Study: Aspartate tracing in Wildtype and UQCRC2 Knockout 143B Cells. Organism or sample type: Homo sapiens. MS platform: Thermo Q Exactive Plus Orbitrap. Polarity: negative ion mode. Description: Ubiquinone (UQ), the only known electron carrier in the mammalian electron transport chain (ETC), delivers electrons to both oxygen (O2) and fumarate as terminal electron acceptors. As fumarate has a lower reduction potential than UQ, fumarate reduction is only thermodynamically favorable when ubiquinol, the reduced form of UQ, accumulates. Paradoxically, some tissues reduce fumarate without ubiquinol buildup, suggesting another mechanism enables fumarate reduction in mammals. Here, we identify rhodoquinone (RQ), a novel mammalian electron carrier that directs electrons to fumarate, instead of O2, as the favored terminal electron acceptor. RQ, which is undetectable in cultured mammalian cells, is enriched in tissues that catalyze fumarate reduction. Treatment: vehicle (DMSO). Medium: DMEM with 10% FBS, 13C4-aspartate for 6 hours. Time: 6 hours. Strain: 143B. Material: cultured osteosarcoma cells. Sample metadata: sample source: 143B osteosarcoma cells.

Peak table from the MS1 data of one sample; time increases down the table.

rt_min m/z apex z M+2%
7.76 177.091 2.3e4 - -
7.78 157.115 7.5e4 - -
7.78 100.039 3.8e4 - -
7.78 125.899 3.5e4 - -
7.78 126.091 3.1e4 - -
7.78 149.060 2.9e4 - -
7.78 133.086 2.6e4 - -
7.78 164.107 2.5e4 - -
7.78 170.089 2.4e4 - -
7.79 257.819 6.5e4 - -
7.79 255.822 6.0e4 - -
7.81 239.030 4.0e4 - -
7.81 174.946 2.8e4 - -
7.81 111.080 2.6e4 - -
7.81 259.816 2.6e4 - -
7.83 167.836 1.5e5 - -
7.83 171.830 1.2e5 - -
7.83 224.012 6.1e4 - -
7.83 209.933 5.1e4 - -
7.83 194.058 3.7e4 - -
7.83 156.102 3.2e4 - -
7.84 239.017 3.1e4 - -
7.86 83.024 1.2e5 - -
7.86 148.050 9.6e4 - -
7.86 136.050 6.6e4 - -
7.86 150.066 6.5e4 - -
7.86 134.035 6.5e4 - -
7.86 121.051 6.5e4 - -
7.86 105.044 6.1e4 - -
7.86 92.024 5.9e4 - -
7.86 118.040 5.6e4 - -
7.86 137.034 5.4e4 - -
7.86 130.040 5.1e4 - -
7.86 172.829 4.4e4 - -
7.86 192.050 4.3e4 - -
7.86 157.131 3.6e4 - -
7.86 201.076 3.4e4 - -
7.86 258.837 3.4e4 - -
7.86 125.034 3.3e4 - -
7.86 127.014 3.2e4 - -
7.86 173.828 3.0e4 - -
7.86 105.033 2.9e4 - -
7.86 234.802 2.6e4 - -
7.86 228.964 2.4e4 - -
7.86 286.912 9.5e4 - -
7.88 232.924 1.7e5 - -
7.88 348.087 8.5e4 1 -
7.88 181.086 5.2e4 - -
7.88 161.841 5.2e4 - -
7.88 158.081 5.0e4 - -
7.88 212.882 4.9e4 - -
7.88 159.844 4.8e4 - -
7.88 128.891 4.4e4 - -
7.88 134.046 4.0e4 - -
7.88 129.037 3.1e4 - -
7.88 233.924 3.0e4 - -
7.88 155.864 2.9e4 - -
7.88 193.815 2.7e4 - -
7.88 227.092 2.7e4 - -
7.88 311.912 2.4e4 - -
7.88 257.924 2.3e4 - -
7.89 312.908 5.8e4 1 47
7.89 258.920 4.5e4 - -
7.89 358.125 2.4e4 - -
7.91 175.996 7.8e4 - -
7.91 153.867 5.5e4 - -
7.91 130.888 5.3e4 - -
7.91 363.022 5.1e4 - -
7.91 284.049 4.8e4 - -
7.91 288.909 4.2e4 - -
7.91 96.921 3.9e4 - -
7.91 330.919 2.5e4 1 -
7.91 260.998 2.4e4 - -
7.91 360.087 4.5e4 1 -
7.91 291.091 3.8e4 - -
7.91 561.118 3.1e4 - -
7.93 273.120 1.5e5 - -
7.93 211.973 9.4e4 - -
7.93 326.064 5.9e4 - -
7.93 161.056 5.5e4 - -
7.93 114.029 5.2e4 - -
7.93 177.993 4.6e4 - -
7.93 218.103 3.5e4 - -
7.93 328.059 2.9e4 - -
7.93 229.071 2.7e4 - -
7.93 308.115 4.1e4 - -
7.93 563.115 2.5e4 - -
7.93 435.119 2.4e4 - -
7.95 280.103 7.4e4 - -
7.95 202.082 5.6e4 - -
7.95 210.944 5.4e4 - -
7.95 207.067 4.0e4 - -
7.95 108.901 3.2e4 - -
7.95 409.986 2.4e4 - -
7.95 369.120 2.3e4 - -
7.96 246.921 1.4e5 - -
7.96 293.175 1.3e5 - -
7.96 664.117 9.8e4 - -
7.96 245.114 9.5e4 - -
7.96 503.160 5.2e4 1 35
